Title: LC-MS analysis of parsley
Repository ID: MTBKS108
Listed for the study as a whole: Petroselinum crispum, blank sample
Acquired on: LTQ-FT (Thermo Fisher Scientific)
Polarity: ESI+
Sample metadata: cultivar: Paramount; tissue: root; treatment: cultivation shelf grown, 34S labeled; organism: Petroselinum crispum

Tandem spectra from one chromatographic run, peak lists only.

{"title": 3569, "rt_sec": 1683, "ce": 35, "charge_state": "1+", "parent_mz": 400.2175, "mz_values": [382.437,295.035,354.344,391.164,259.295,355.285,383.369,162.816,211.109,311.261,370.151,334.791,241.202,363.183,319.868,331.240,147.894,286.893,115.081,384.177,223.131,192.778], "intensity_values": [100,68,31,16,10,10,9,9,7,6,6,5,5,5,4,4,4,4,4,4,4,3]}

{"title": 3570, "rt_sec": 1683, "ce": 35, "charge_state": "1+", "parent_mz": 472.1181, "mz_values": [397.202,325.081,292.110,436.201,454.218,222.114,240.100,369.285], "intensity_values": [100,31,22,9,9,7,3,2]}

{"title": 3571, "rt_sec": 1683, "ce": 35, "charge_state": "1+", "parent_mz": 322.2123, "mz_values": [305.202,234.153,251.167,306.227,252.203,235.232], "intensity_values": [100,48,42,26,9,9]}

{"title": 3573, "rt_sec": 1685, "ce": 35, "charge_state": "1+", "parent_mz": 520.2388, "mz_values": [165.971,298.177,503.331], "intensity_values": [100,5,3]}

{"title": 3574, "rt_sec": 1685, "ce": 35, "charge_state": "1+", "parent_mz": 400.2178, "mz_values": [382.319,295.003,258.874,381.340,193.138,355.164,336.354,390.912,376.416,204.860,267.866,296.813,383.329,354.370,206.247,379.128,365.083,241.149,162.976,253.191,196.032,178.197], "intensity_values": [100,51,26,12,8,7,7,5,5,5,4,4,4,3,3,3,3,3,3,3,3,2]}

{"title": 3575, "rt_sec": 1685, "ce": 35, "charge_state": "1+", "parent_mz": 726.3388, "mz_values": [548.165,371.960,542.033,365.246,633.590,610.857,682.494,647.787,708.356], "intensity_values": [100,87,77,77,56,51,44,36,28]}

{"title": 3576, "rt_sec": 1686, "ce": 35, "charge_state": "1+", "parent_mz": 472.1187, "mz_values": [397.134,325.116,292.201,454.166,436.254,222.063,240.041,369.169,351.153,343.218], "intensity_values": [100,34,23,11,7,5,3,3,2,2]}

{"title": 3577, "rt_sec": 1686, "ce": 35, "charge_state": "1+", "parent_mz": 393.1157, "mz_values": [269.116,261.150,270.127,149.023,375.206,347.207,259.952,238.981,280.049,231.104,246.142,335.259,149.941,261.829], "intensity_values": [100,21,19,16,6,5,4,4,4,4,4,3,3,2]}

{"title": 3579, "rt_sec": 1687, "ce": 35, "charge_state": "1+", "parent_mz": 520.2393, "mz_values": [165.969,298.049,503.223,294.962], "intensity_values": [100,8,3,2]}

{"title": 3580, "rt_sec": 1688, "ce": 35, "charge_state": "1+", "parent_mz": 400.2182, "mz_values": [382.289,294.950,381.179,258.927,379.101,222.909,383.198,340.410,336.348,346.393,221.966,355.285,354.350,347.152,332.370,115.042,304.716,240.991,237.973,353.729,334.698,235.953], "intensity_values": [100,44,15,12,11,7,6,6,6,5,4,4,3,3,3,3,3,3,3,3,2,2]}

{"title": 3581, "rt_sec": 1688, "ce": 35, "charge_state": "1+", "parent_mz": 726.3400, "mz_values": [523.312,483.236,507.397,504.194,503.180,549.105,594.092,651.764,564.364,607.828], "intensity_values": [100,86,64,55,53,41,39,36,30,24]}

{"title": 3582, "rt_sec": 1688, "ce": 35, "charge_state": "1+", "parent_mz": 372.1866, "mz_values": [354.947,355.812,294.956,296.066,211.050,307.299,286.981,241.148,241.965,226.810,210.133,342.223,204.012,314.236,255.251,311.083,292.930], "intensity_values": [100,88,62,60,24,21,19,10,9,9,8,8,8,8,7,7,5]}
